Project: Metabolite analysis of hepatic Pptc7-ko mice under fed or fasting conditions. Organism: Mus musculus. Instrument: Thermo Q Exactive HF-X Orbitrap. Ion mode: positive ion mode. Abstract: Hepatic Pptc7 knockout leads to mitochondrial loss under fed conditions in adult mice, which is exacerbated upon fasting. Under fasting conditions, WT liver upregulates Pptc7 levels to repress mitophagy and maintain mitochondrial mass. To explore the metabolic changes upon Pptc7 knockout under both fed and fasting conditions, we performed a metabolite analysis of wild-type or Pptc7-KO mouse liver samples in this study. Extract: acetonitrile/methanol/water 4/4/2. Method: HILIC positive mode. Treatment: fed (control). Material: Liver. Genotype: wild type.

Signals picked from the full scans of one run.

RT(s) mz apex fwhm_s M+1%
708 360.142 8.4e5 3 -
708 429.187 7.8e5 3 -
708 464.081 5.0e5 4 15
708 249.144 3.3e5 4 -
708 130.159 3.1e5 8 -
708 748.298 2.8e5 6 -
708 298.993 2.4e5 3 -
709 138.058 1.7e6 6 4
709 673.071 7.1e5 5 27
709 286.140 5.3e5 6 -
709 691.063 4.7e5 7 35
709 120.048 4.4e5 7 -
709 241.155 4.4e5 13 13
709 162.076 3.5e5 9 -
709 148.097 2.8e5 10 -
709 527.071 2.5e5 5 -
709 171.113 2.4e5 7 -
710 360.129 6.4e5 5 18
710 212.095 5.4e5 5 16
710 568.138 4.3e5 5 23
711 744.083 2.3e6 5 23
711 132.077 8.7e5 3 -
711 484.117 6.0e5 5 19
711 280.139 4.9e5 5 -
711 380.203 3.8e5 3 -
711 199.999 3.1e5 6 -
711 565.138 3.0e5 5 21
711 308.082 2.8e5 3 19
711 83.061 2.5e6 23 -
711 110.072 2.2e6 7 -
711 170.092 1.3e6 7 7
711 134.081 1.3e6 3 -
711 130.086 9.7e5 4 -
711 242.115 8.4e5 3 -
711 561.198 7.4e5 3 27
711 247.129 4.3e5 3 -
711 707.034 3.6e5 5 30
711 98.061 2.4e5 3 -
712 225.207 6.4e5 12 -
712 250.051 5.8e5 5 -
712 231.170 5.2e5 5 -
712 471.140 4.0e5 5 20
712 81.988 2.3e5 3 -
713 100.087 1.9e6 13 6
713 673.099 5.1e5 4 27
713 689.071 1.1e6 4 24
713 727.027 4.9e5 4 26
713 711.054 2.9e5 4 -
714 158.922 5.9e5 6 -
714 96.928 4.1e5 3 -
715 311.102 4.4e5 4 11
717 81.988 5.1e5 5 -
717 291.130 2.5e5 5 -
718 96.928 1.0e6 3 -
718 176.894 5.3e5 14 -
718 156.042 1.2e6 16 -
718 90.056 5.5e5 247 -
718 152.022 4.1e5 15 -
719 250.051 1.7e6 11 7
719 200.068 1.3e6 11 7
719 214.850 6.9e5 11 -
720 212.852 3.1e6 11 -
720 394.043 2.0e6 4 10
720 453.167 8.6e5 17 25
720 137.044 6.7e5 4 -
720 348.028 5.5e5 10 -
720 136.835 5.5e5 3 -
720 484.794 5.1e5 8 -
720 492.020 4.5e5 5 -
720 544.761 4.0e5 10 -
720 231.988 3.8e5 9 -
720 582.771 3.8e5 8 -
720 392.906 3.4e5 10 -
720 506.783 2.9e5 8 -
720 446.783 2.7e5 10 -
720 235.150 2.7e5 4 -
720 582.717 2.6e5 8 -
720 486.792 2.5e5 8 -
720 234.682 2.5e5 3 -
720 290.883 2.9e6 9 5
720 237.892 1.4e6 10 -
720 335.868 9.1e5 8 19
720 310.829 8.2e5 9 -
720 408.806 5.3e5 8 -
720 799.387 4.2e5 10 51
720 486.838 4.1e5 8 -
720 472.804 3.6e5 8 -
720 568.782 3.4e5 6 -
720 531.823 3.4e5 8 52
720 294.929 3.3e5 11 -
720 239.890 3.3e5 9 -
720 386.817 3.1e5 9 -
720 166.951 2.8e5 10 -
720 312.827 2.8e5 8 -
720 780.723 2.3e5 7 -
721 139.915 3.1e6 13 2
721 372.829 1.9e6 8 6
721 532.845 7.6e5 7 -
721 434.867 5.6e5 7 -
721 630.826 5.4e5 6 15
721 822.779 5.3e5 6 19
721 666.760 5.0e5 6 23
721 680.748 3.3e5 7 -
721 778.725 2.9e5 7 -
721 728.800 2.3e5 6 -
722 336.890 1.6e6 7 9
722 724.802 1.4e6 6 18
722 96.928 1.2e6 5 -
722 112.896 9.0e5 12 -
722 470.806 8.3e5 8 -
722 433.846 4.7e5 8 17
722 220.901 4.1e5 8 -
722 764.738 3.1e5 6 -
722 530.828 3.0e5 7 -
722 114.893 2.6e5 11 -
722 310.850 2.5e5 13 -
722 570.782 2.4e5 6 -
722 876.701 2.3e5 6 -
722 920.755 2.4e5 5 -
723 140.936 9.8e5 10 -
723 824.778 4.1e5 6 -
723 192.907 4.0e5 9 -
723 137.333 2.4e5 6 -
723 238.913 1.5e6 8 -
723 237.919 8.2e5 8 -
723 250.884 8.0e5 12 -
723 334.873 7.0e5 8 -
723 139.942 6.8e5 10 -
723 122.925 5.6e5 10 -
723 318.879 4.8e5 7 -
723 138.920 3.2e5 11 -
723 308.850 3.1e5 8 -
723 629.801 2.8e5 7 -
723 348.807 2.8e5 11 -
723 904.781 2.7e5 5 -
724 708.828 1.2e6 6 20
724 806.805 5.5e5 7 23
724 320.916 4.9e5 6 -
724 650.786 4.0e5 7 -
724 552.809 3.9e5 7 -
724 748.763 2.8e5 4 -
724 470.864 2.7e5 6 -
724 456.830 2.5e5 6 -
725 594.878 2.6e6 5 15
725 356.855 1.2e6 6 -
725 692.854 9.6e5 4 -
725 454.832 6.2e5 8 -
725 694.853 4.9e5 4 -
725 790.832 4.7e5 5 -
725 516.871 3.9e5 5 -
725 358.853 3.8e5 5 -
725 418.893 3.8e5 7 -
725 634.812 3.6e5 4 -
725 614.849 3.0e5 7 -
725 302.905 2.9e5 6 -
725 566.797 2.8e5 6 -
725 792.830 2.7e5 4 -
725 888.807 2.4e5 4 -
725 214.084 1.3e6 5 10
726 274.910 2.0e6 6 6
726 676.881 8.5e5 4 17
726 319.895 5.3e5 6 -
726 176.128 4.4e5 6 -
726 294.855 3.4e5 6 -
726 774.858 3.4e5 4 -
726 417.872 2.4e5 5 -
727 578.904 2.3e6 4 14
727 340.881 1.3e6 5 -
727 196.878 1.0e6 7 -
727 660.907 8.5e5 5 15
727 438.858 6.0e5 4 -
727 378.069 5.5e5 5 -
727 758.884 3.7e5 4 -
727 520.861 3.5e5 4 -
727 536.836 3.4e5 4 -
727 618.838 3.2e5 4 -
727 221.918 3.1e5 9 -
727 840.886 2.3e5 4 -
727 562.930 2.1e6 6 14
727 123.941 4.7e5 4 -
727 742.909 3.8e5 6 -
727 342.879 2.8e5 5 -
728 422.884 6.0e5 5 -
728 303.921 4.2e5 7 -
728 260.934 2.7e5 6 -
729 546.956 2.6e6 6 13
729 258.936 1.8e6 7 -
729 203.973 1.2e6 9 -
729 158.922 1.1e6 14 -
729 644.933 1.0e6 6 13
729 161.993 8.0e5 11 -
729 726.936 4.5e5 6 19
729 586.891 4.0e5 5 -
729 504.887 3.9e5 6 -
729 278.881 3.4e5 7 -
729 602.865 2.7e5 5 -
729 684.867 2.4e5 5 -
729 808.939 2.3e5 6 -
729 385.924 2.2e5 5 -
730 78.956 1.4e6 14 -
